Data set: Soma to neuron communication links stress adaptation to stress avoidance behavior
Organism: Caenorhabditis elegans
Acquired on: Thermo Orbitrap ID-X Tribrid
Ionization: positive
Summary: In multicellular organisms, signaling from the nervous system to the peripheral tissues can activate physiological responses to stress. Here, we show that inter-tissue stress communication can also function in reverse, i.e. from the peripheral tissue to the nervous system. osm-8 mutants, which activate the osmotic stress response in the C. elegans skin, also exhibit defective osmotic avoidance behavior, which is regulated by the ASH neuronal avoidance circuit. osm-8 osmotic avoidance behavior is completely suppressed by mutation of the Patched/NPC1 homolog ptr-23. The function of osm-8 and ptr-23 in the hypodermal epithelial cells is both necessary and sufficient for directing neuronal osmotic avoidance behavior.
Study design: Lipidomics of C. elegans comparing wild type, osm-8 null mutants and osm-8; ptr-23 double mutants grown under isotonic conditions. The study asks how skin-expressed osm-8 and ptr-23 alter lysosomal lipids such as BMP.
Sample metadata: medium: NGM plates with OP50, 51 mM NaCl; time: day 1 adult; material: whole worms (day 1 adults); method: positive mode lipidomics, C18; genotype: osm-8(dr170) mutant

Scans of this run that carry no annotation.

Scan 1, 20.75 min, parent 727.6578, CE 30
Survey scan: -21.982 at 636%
mz	abundance
109.9470	19
161.1954	16
657.9775	20
727.6642	100

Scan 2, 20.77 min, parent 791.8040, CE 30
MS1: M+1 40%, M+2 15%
mz	abundance
83.0583	4
88.1120	100
89.1152	5
235.9414	4
646.2649	4

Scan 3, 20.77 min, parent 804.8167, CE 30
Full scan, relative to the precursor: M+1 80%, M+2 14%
mz	abundance
96.3091	5
102.1276	100
118.1655	6
184.0737	7
276.3864	7
357.0087	8

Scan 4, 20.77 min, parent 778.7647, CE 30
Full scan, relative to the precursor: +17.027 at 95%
mz	abundance
88.1120	77
116.1433	100
241.9390	42
525.7023	58

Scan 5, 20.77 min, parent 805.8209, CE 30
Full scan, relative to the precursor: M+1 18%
mz	abundance
102.1275	100
168.5904	11
227.3239	11
504.0703	13

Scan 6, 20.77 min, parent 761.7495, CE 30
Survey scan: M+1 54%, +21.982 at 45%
mz	abundance
82.2358	80
95.4221	76
139.5986	88
185.6654	80
196.4166	94
551.4224	100

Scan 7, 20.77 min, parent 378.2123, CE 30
mz	abundance
55.1108	27
67.0280	30
88.1120	100
147.3990	28
375.7281	29

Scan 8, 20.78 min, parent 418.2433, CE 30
mz	abundance
66.9603	13
83.4941	16
88.1119	100
102.1278	40
104.4322	16
110.3339	15

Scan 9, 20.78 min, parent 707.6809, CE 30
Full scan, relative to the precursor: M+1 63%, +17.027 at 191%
mz	abundance
83.9654	54
88.1121	77
163.5014	59
551.3339	100

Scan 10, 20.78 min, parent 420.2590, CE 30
mz	abundance
59.3678	26
75.3505	24
88.1122	100
102.1274	61
108.2765	22
109.6928	26
120.3388	24
154.6456	23
155.3703	24
405.6699	29

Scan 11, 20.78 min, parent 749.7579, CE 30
mz	abundance
85.9564	4
87.1090	4
88.1119	100
172.8650	4
274.7271	4
590.7898	4

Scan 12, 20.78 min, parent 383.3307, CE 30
mz	abundance
81.0698	24
88.1120	23
190.2456	16
282.3080	16
325.7838	18
383.3319	100

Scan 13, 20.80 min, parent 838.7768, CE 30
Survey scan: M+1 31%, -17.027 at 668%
mz	abundance
108.9289	100

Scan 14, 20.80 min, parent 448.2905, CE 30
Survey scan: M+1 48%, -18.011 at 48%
mz	abundance
74.0959	9
88.1118	100
102.1270	13
183.0003	8

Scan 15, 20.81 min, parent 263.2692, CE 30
mz	abundance
56.7160	8
58.3609	7
59.4498	8
65.7561	8
67.6617	8
69.2760	8
86.1367	7
87.9207	8
132.1379	100
146.1535	20

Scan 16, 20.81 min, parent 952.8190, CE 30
mz	abundance
116.8715	90
235.9610	99
382.6997	100
451.5216	83
618.6842	99

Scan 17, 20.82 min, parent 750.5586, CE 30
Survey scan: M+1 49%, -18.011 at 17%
mz	abundance
87.5993	2
88.1119	100
102.1274	2

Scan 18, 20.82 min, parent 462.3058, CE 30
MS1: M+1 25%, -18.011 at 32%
mz	abundance
61.8876	12
62.9142	13
88.1119	100
102.1278	60

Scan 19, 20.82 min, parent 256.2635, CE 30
mz	abundance
150.8727	7
194.0100	12
202.1030	7
256.2631	100

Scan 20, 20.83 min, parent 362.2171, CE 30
mz	abundance
88.1121	100
121.0018	34
126.0195	29
138.0143	28
219.8507	31

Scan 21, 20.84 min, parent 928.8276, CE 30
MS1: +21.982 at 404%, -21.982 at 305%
mz	abundance
100.1118	84
171.9679	78
241.7621	70
615.0694	100
843.4175	94

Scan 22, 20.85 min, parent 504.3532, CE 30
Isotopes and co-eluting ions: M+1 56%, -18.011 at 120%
mz	abundance
88.1119	100
100.8702	10
102.1276	39
219.8735	13

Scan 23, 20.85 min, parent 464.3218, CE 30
mz	abundance
74.0963	100
88.1121	37
102.1278	24
259.7679	8

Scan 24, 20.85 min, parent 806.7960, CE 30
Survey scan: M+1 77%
mz	abundance
88.1121	68
102.1276	100
134.1577	26
459.1097	27
521.4492	30
612.6616	33
704.9910	27

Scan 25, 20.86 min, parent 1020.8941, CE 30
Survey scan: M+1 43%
mz	abundance
192.8349	84
586.0780	74
920.3149	100

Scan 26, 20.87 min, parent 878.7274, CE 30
mz	abundance
336.3845	9
489.3809	8
868.2478	10
878.7313	100

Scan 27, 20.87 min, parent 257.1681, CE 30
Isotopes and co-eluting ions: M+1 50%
mz	abundance
145.1461	8
175.0911	14
257.1677	100

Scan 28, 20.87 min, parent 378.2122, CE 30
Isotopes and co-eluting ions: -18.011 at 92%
mz	abundance
50.5242	49
53.1637	46
88.1120	100
202.8445	49

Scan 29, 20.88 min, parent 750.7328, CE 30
mz	abundance
88.1119	100
89.1158	3
103.7418	3
109.7896	2
178.5951	3

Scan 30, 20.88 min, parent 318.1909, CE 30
mz	abundance
55.6871	100
68.7634	94
74.2874	100
236.7916	88

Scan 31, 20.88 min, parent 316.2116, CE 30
mz	abundance
50.0121	61
88.1119	100
108.0994	57
234.2316	57
316.2133	74

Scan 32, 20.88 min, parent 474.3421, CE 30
mz	abundance
55.3536	23
88.1120	100
100.3364	22
100.4642	22
102.1276	98
142.3489	24
147.0859	27
153.6035	29

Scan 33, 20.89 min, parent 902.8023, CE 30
mz	abundance
95.0858	58
104.9783	51
108.0103	53
250.2535	100
384.2808	54
530.1838	44
561.1686	48
578.8411	48

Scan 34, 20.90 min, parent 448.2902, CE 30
mz	abundance
74.0966	12
88.1120	100
102.1276	27
419.4224	11

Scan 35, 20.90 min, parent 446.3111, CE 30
mz	abundance
88.1119	100
102.1277	43
242.0156	14
354.4152	13

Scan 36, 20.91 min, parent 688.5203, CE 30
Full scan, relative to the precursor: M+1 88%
mz	abundance
88.1120	44
89.0595	100
133.0861	96
177.1108	22

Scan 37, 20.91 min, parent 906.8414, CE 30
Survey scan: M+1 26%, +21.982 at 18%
mz	abundance
98.0765	19
102.1274	100
159.2546	16
571.7015	15

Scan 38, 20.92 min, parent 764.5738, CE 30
mz	abundance
88.1121	4
102.1276	100

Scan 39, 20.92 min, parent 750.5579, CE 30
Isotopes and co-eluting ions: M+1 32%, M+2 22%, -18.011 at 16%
mz	abundance
88.1119	100
89.8834	3
110.9055	2
111.0078	2
384.0306	2

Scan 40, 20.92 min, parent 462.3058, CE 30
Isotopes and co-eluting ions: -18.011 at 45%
mz	abundance
80.0611	14
88.1120	100
102.1276	56
330.0462	14

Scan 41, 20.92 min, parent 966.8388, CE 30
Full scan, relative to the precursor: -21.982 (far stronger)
mz	abundance
107.4791	82
167.4928	97
644.1356	100

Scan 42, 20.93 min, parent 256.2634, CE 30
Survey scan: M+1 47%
mz	abundance
52.8925	8
104.0914	8
194.0094	13
256.2630	100

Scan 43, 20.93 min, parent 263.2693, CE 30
mz	abundance
59.1427	8
79.1817	8
83.7655	8
84.6730	8
92.7374	9
132.1381	100
146.1539	22
166.3924	8
198.2305	9

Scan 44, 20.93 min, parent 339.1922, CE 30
mz	abundance
102.1278	100
142.9066	27
163.1522	28
212.7491	28

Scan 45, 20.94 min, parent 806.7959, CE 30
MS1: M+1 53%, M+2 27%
mz	abundance
88.1119	100
100.7403	5
116.1321	4
141.2030	5
733.8019	5

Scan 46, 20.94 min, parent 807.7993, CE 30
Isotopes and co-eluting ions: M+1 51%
mz	abundance
88.1119	100
95.0861	11
109.1003	11
243.7556	9
523.4766	55
535.4747	47
563.4992	54
783.8007	10

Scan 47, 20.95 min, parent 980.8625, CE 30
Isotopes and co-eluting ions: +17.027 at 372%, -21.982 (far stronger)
mz	abundance
153.7609	76
286.8727	100
297.4320	88

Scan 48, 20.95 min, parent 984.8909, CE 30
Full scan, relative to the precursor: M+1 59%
mz	abundance
103.1310	100
107.1059	38
286.9508	39
410.9724	32

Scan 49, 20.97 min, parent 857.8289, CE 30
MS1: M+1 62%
mz	abundance
95.0857	100
121.1016	45
468.9875	35
589.5210	41

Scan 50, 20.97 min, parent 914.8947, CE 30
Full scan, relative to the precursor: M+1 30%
mz	abundance
102.1275	100
103.1309	13
109.1014	3
121.1010	2
600.5051	3
601.5089	3
614.5193	3
615.5261	4
618.5568	4
619.5589	3

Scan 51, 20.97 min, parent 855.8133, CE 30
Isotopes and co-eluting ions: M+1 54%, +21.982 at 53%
mz	abundance
187.9706	70
503.0420	100
526.2305	77
570.5564	87
787.9637	87

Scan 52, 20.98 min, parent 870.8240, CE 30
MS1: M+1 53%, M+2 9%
mz	abundance
193.9494	83
256.8087	96
387.8811	85
656.9865	100

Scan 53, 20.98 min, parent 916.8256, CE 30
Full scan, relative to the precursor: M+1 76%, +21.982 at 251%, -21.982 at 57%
mz	abundance
102.1274	100
103.1309	24
107.9043	9
254.1987	8
349.3583	8
620.5717	9
639.2001	10

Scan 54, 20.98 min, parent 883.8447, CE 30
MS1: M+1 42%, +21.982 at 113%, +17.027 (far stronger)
mz	abundance
109.1009	100
133.0083	63
616.8286	68
633.6926	62

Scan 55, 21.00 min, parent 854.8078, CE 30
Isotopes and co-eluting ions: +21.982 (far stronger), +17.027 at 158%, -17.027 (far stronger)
mz	abundance
207.8297	95
295.0662	95
298.7563	100
564.5045	100

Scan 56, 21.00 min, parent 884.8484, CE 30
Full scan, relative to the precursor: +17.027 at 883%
mz	abundance
93.0495	79
95.0181	78
157.8776	84
289.2526	100
486.0716	86
693.4525	87
722.2702	76

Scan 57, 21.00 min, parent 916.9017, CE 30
mz	abundance
100.0736	23
102.1275	100
103.1308	31
127.9745	22

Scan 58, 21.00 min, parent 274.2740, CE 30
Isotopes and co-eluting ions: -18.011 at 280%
mz	abundance
50.9902	14
57.8062	17
131.7846	17
142.6370	16
274.2732	100

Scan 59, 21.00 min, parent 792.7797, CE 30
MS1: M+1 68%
mz	abundance
102.1276	100
102.7021	43
117.3275	35
244.3829	33
258.2773	34

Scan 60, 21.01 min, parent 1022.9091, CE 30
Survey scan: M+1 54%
mz	abundance
126.1243	94
201.3016	91
220.5578	100
561.8536	95

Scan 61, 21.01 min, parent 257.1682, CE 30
mz	abundance
54.0393	15
63.7290	11
64.8613	12
84.4598	12
89.1701	15
150.3642	12
175.0897	17
257.1681	100

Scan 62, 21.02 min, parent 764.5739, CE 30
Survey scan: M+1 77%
mz	abundance
90.2596	2
102.1275	100
145.3661	2
169.3162	2
399.7942	2
412.3722	2

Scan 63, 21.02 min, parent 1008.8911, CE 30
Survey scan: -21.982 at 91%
mz	abundance
230.0121	100
361.0014	95
764.2793	93

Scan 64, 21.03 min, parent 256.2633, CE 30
mz	abundance
194.0087	10
220.7654	9
256.2641	100

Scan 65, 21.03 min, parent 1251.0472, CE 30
mz	abundance
142.5303	100
190.5391	87
245.8814	97
748.9238	97
811.0126	84

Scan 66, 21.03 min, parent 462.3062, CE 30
mz	abundance
68.5461	19
80.8160	18
88.1119	100
91.3616	18
102.1273	92
115.8683	18

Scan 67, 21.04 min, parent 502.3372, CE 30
mz	abundance
69.9719	10
88.1120	100
102.1275	30
234.9942	11

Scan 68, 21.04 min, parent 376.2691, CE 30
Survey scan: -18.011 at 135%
mz	abundance
80.1997	24
88.1119	100
198.4962	25

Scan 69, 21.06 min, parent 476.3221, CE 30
mz	abundance
50.9758	19
88.1120	100
102.1276	62
250.7540	23

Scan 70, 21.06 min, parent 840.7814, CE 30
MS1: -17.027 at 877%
mz	abundance
88.3694	84
95.0857	100
127.2967	85
140.0827	77
294.9942	97

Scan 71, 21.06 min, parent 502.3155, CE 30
mz	abundance
68.9830	10
73.1760	10
73.4077	10
88.1118	100
102.1276	25
106.7760	11
202.3957	10
233.4322	10

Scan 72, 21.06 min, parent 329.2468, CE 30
mz	abundance
88.1121	20
102.1275	100
165.8466	18
181.8740	20

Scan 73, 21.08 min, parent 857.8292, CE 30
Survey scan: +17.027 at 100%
mz	abundance
95.0855	66
106.8463	37
109.1015	72
128.9588	38
135.1171	52
149.0380	39
149.1324	35
193.1995	36
575.4976	42
589.5178	100

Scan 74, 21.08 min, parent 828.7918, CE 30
mz	abundance
109.1013	25
406.2632	26
523.4739	66
569.5396	48
570.5509	100

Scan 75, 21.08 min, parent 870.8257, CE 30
mz	abundance
95.0854	97
97.1012	35
109.1015	46
121.1014	33
137.9816	35
589.5210	100
603.5399	41

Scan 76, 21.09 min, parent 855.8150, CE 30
mz	abundance
93.9097	86
185.7599	100

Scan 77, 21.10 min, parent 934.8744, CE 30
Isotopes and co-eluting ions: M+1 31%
mz	abundance
102.1275	100
103.1310	15
456.1050	5
611.1243	5

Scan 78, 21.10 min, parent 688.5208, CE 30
mz	abundance
73.0533	31
89.0598	94
102.1268	31
133.0861	100

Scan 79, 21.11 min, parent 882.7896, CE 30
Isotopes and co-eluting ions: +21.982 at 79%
mz	abundance
102.1772	100

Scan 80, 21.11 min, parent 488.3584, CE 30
mz	abundance
52.8315	23
58.1640	22
60.6165	20
88.1122	100
91.3983	21
92.4064	20
100.8020	21
102.1274	41
238.3378	24
275.4207	22

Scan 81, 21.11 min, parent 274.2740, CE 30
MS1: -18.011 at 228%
mz	abundance
66.0980	11
77.0027	13
197.0175	13
274.2736	100

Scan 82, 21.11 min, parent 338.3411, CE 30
mz	abundance
88.1120	37
102.1270	85
305.7196	43
338.3415	100

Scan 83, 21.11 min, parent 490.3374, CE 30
mz	abundance
88.1118	100
102.1273	26
258.9748	19
333.5903	22

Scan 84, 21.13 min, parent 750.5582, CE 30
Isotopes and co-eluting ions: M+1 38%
mz	abundance
88.1119	100
102.1277	3
140.9603	2
235.9712	2
501.0306	2
531.8716	2

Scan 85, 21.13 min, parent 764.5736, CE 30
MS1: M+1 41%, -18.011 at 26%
mz	abundance
102.1275	100
177.7999	2
184.0248	2
613.7063	2

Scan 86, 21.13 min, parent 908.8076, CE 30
mz	abundance
102.1276	100
108.0389	13
118.9435	13
240.7416	13
391.4628	12
399.4435	13
425.6582	13
626.5197	21
766.7021	15

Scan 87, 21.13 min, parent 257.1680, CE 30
mz	abundance
55.0659	12
125.1562	10
175.0892	16
257.1669	100

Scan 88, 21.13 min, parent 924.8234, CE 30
mz	abundance
102.1277	100
203.8400	55
289.2529	69
465.3797	59
681.8720	51
854.9155	50
860.6804	54

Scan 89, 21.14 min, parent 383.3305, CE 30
mz	abundance
88.1121	15
156.0895	17
173.0982	15
180.0101	15
331.1291	15
383.3302	100

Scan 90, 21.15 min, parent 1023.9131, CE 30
mz	abundance
153.9696	88
210.7853	85
256.1754	98
340.8265	95
562.2494	97
663.2137	100

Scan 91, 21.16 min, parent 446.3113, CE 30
mz	abundance
88.1119	100
102.1279	45
133.9014	19
329.8006	18

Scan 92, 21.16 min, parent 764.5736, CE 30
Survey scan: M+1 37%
mz	abundance
102.1275	100
129.1049	12
334.3209	13
467.9731	12

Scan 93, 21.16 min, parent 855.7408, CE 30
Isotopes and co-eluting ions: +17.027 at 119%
mz	abundance
95.0849	12
109.0243	7
123.1174	6
190.7958	6
301.3071	6
402.2043	6
855.7397	100

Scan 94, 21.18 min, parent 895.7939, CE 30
mz	abundance
95.0855	95
99.0836	56
325.2736	100
561.1069	74
591.5464	72
594.5496	61
610.4909	100
625.5200	96
626.5135	73
627.5188	78

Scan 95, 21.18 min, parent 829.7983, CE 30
mz	abundance
124.8540	12
214.0191	16
269.1496	13
523.4725	35
570.5472	100
733.3458	15

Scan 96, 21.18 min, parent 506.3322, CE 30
mz	abundance
88.1117	100
141.2442	18
178.4456	17
178.4934	16
232.9619	18
251.5350	17
347.5017	15

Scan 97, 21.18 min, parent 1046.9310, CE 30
mz	abundance
111.9077	85
126.1381	92
279.8983	100
420.0827	91

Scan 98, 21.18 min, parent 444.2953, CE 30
mz	abundance
88.1121	100
102.1272	62
257.8882	27
259.7840	30
294.2283	27
322.2845	27
335.4060	31

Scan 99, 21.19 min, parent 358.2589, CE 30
mz	abundance
58.4863	36
88.1120	100
102.1275	87
118.1732	34
168.1705	39

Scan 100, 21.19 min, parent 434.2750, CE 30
mz	abundance
70.7787	25
74.5760	25
77.5988	29
88.1120	100
102.1273	31
108.9536	26
234.6099	32

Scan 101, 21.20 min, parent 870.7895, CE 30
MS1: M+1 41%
mz	abundance
95.0854	92
121.9307	70
135.1172	96
198.1275	71
212.7592	90
248.1061	80
464.9656	82
585.4943	100
631.9791	84
846.1380	75

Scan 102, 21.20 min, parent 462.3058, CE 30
mz	abundance
88.1119	100
102.1280	58
111.9455	28
203.2492	25
276.9492	32

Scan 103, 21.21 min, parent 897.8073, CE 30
mz	abundance
97.1128	86
136.0367	90
207.0619	68
245.9352	72
530.8776	84
577.5498	100
742.6077	76
804.6151	73

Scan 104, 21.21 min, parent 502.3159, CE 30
mz	abundance
88.1118	100
102.1278	24
203.9632	11
365.3947	11

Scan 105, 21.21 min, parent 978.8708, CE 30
mz	abundance
117.0703	64
376.8515	68
388.7181	72
502.3582	68
546.4129	72
659.6024	100

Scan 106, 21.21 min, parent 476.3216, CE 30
mz	abundance
62.8477	21
70.4535	21
82.1742	22
88.1119	100
102.1279	44
103.5984	21
106.2738	22
205.1236	20

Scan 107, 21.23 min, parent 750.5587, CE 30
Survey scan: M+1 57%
mz	abundance
88.1119	100
98.0567	2
151.9774	2
207.0329	3
283.2637	11
494.4956	4

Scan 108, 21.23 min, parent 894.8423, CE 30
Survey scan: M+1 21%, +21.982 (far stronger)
mz	abundance
97.1007	48
109.1008	64
163.1540	52
312.1447	45
593.5394	89
594.5519	100
605.5411	61
606.5487	57
625.5126	50
656.3764	51

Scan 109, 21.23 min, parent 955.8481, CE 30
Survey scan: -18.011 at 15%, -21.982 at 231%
mz	abundance
105.0682	23
107.0858	29
135.1176	38
513.9384	28
626.5279	32
631.5677	38
633.5811	28
634.5967	48
641.5500	41
642.5541	100

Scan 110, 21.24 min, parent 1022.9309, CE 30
mz	abundance
142.0095	85
203.4839	100

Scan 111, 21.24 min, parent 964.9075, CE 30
mz	abundance
102.1280	100
229.0105	38
318.0808	35
413.8082	35
796.1694	37

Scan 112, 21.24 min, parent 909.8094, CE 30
mz	abundance
96.1177	66
102.1276	100
112.1081	73
112.9565	68
149.1345	66
216.2112	79
295.7740	74
339.2810	81
641.5426	100
817.5642	69

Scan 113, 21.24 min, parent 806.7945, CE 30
mz	abundance
88.2026	81
105.7702	91
177.5646	80
207.5000	100

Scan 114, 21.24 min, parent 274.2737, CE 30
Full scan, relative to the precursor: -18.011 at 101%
mz	abundance
71.9155	12
119.0503	11
121.0704	11
231.9488	13
236.1163	13
237.1934	12
274.2730	100

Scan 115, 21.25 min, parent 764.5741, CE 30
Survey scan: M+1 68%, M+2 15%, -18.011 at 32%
mz	abundance
102.1275	100
113.2046	2
182.5440	2
287.5610	2

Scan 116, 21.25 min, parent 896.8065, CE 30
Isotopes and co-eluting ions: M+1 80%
mz	abundance
95.0855	32
109.9042	25
375.8642	30
577.5585	51
611.5040	100

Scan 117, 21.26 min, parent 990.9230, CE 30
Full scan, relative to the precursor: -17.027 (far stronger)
mz	abundance
109.5894	77
117.1800	80
224.2629	79
297.0838	82
810.0468	100

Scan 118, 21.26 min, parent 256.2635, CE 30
mz	abundance
143.9336	7
194.0106	12
256.2625	100
